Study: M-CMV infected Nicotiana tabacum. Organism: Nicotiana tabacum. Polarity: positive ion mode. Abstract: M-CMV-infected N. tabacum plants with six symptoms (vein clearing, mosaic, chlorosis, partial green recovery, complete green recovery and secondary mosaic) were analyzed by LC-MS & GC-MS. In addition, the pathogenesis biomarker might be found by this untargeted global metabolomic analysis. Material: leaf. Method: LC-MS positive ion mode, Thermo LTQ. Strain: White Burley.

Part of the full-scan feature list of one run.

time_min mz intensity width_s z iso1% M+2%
2.53 285.3 1.9e4 2 - - -
2.53 356.2 1.8e4 2 - - -
2.53 355.2 1.3e4 2 - - -
2.53 372.1 1.1e4 2 - - -
2.54 305.2 2.3e4 21 - - -
2.54 359.4 2.2e4 2 - - -
2.54 314.3 2.2e4 3 - - -
2.54 370.2 1.3e4 3 - - -
2.54 390.5 1.2e4 5 - - -
2.55 413.2 3.0e4 2 1 22 -
2.55 224.2 1.5e4 23 - - -
2.55 303.5 2.3e4 14 - - -
2.55 578.5 1.6e4 2 - - -
2.56 290.3 1.5e4 6 - - -
2.56 668.0 1.5e4 3 1 36 -
2.56 426.0 1.3e4 5 - - -
2.57 232.1 2.4e4 3 - - -
2.57 312.2 2.2e4 3 - - -
2.57 271.2 1.1e4 16 - - -
2.59 295.6 1.5e4 4 - - -
2.59 725.4 1.4e4 5 - - -
2.60 268.2 1.3e4 4 - - -
2.61 252.1 2.8e4 2 - - -
2.61 288.2 1.8e4 5 - - -
2.61 484.0 1.6e4 3 - - -
2.61 265.4 1.5e4 3 - - -
2.61 355.1 1.4e4 4 - - -
2.61 257.2 1.3e4 2 - - -
2.61 365.2 1.3e4 2 - - -
2.62 190.2 4.8e4 2 - - -
2.62 179.1 3.7e4 2 - - -
2.62 219.1 3.0e4 2 - - -
2.62 221.2 2.3e4 2 - - -
2.62 251.2 1.7e4 2 - - -
2.62 250.3 1.5e4 2 - - -
2.62 214.1 1.4e4 6 - - -
2.62 348.3 1.3e4 2 - - -
2.62 794.9 3.8e4 1 - - -
2.62 290.5 2.3e4 6 - - -
2.62 249.2 2.1e4 3 - - -
2.62 143.1 1.8e4 25 - - -
2.62 373.3 1.5e4 2 - - -
2.62 226.2 1.5e4 4 - - -
2.63 237.3 6.2e4 2 1 24 -
2.63 461.3 3.3e4 2 1 24 -
2.63 225.1 2.8e4 3 - - -
2.63 450.0 1.1e4 3 - - -
2.63 183.1 2.0e4 15 - - -
2.63 469.0 1.4e4 3 - - -
2.64 358.3 5.8e4 2 - - -
2.64 300.1 2.9e4 2 - - -
2.64 220.1 2.3e4 4 - - -
2.64 337.3 2.1e4 2 - - -
2.64 338.1 2.1e4 2 - - -
2.64 427.2 1.9e4 2 1 41 -
2.64 426.2 1.4e4 2 - - -
2.64 441.0 1.2e4 2 - - -
2.64 248.2 1.1e4 3 - - -
2.65 254.1 6.4e4 2 1 25 -
2.65 375.2 6.0e4 2 - - -
2.65 574.3 1.8e4 2 - - -
2.65 299.3 1.4e4 2 - - -
2.65 259.1 1.4e4 3 - - -
2.65 435.4 1.2e4 3 - - -
2.66 381.3 4.6e4 2 1 31 -
2.66 590.0 2.5e4 2 - - -
2.66 627.6 2.2e4 2 - - -
2.66 434.3 2.2e4 2 - - -
2.66 363.3 2.1e4 6 - - -
2.66 385.5 1.9e4 4 - - -
2.66 501.3 1.6e4 2 - - -
2.66 593.3 1.3e4 3 - - -
2.66 595.4 1.2e4 2 - - -
2.66 513.1 1.1e4 4 - - -
2.66 468.1 1.1e4 3 - - -
2.66 386.1 4.3e4 2 1 23 -
2.66 591.2 4.1e4 2 1 46 -
2.66 439.3 3.8e4 2 1 36 -
2.66 216.1 3.3e4 2 - - -
2.66 597.0 2.7e4 1 - - -
2.66 458.2 2.7e4 2 - - -
2.66 834.4 2.1e4 3 1 71 19
2.66 459.3 2.0e4 2 - - -
2.66 456.2 1.8e4 2 - - -
2.66 484.5 1.7e4 5 - - -
2.66 611.2 1.5e4 1 1 61 -
2.66 452.8 1.5e4 2 - - -
2.66 384.5 1.5e4 2 - - -
2.66 467.5 1.4e4 2 - - -
2.66 594.2 1.4e4 2 - - -
2.66 613.2 1.3e4 3 - - -
2.66 267.2 1.2e4 3 - - -
2.66 625.2 1.2e4 1 - - -
2.66 433.3 1.2e4 3 - - -
2.66 569.3 1.1e4 2 - - -
2.67 258.0 4.5e4 2 - - -
2.67 413.2 4.3e4 3 1 22 -
2.67 628.4 2.9e4 2 1 46 -
2.67 608.9 2.9e4 1 - - -
2.67 110.1 2.9e4 2 - - -
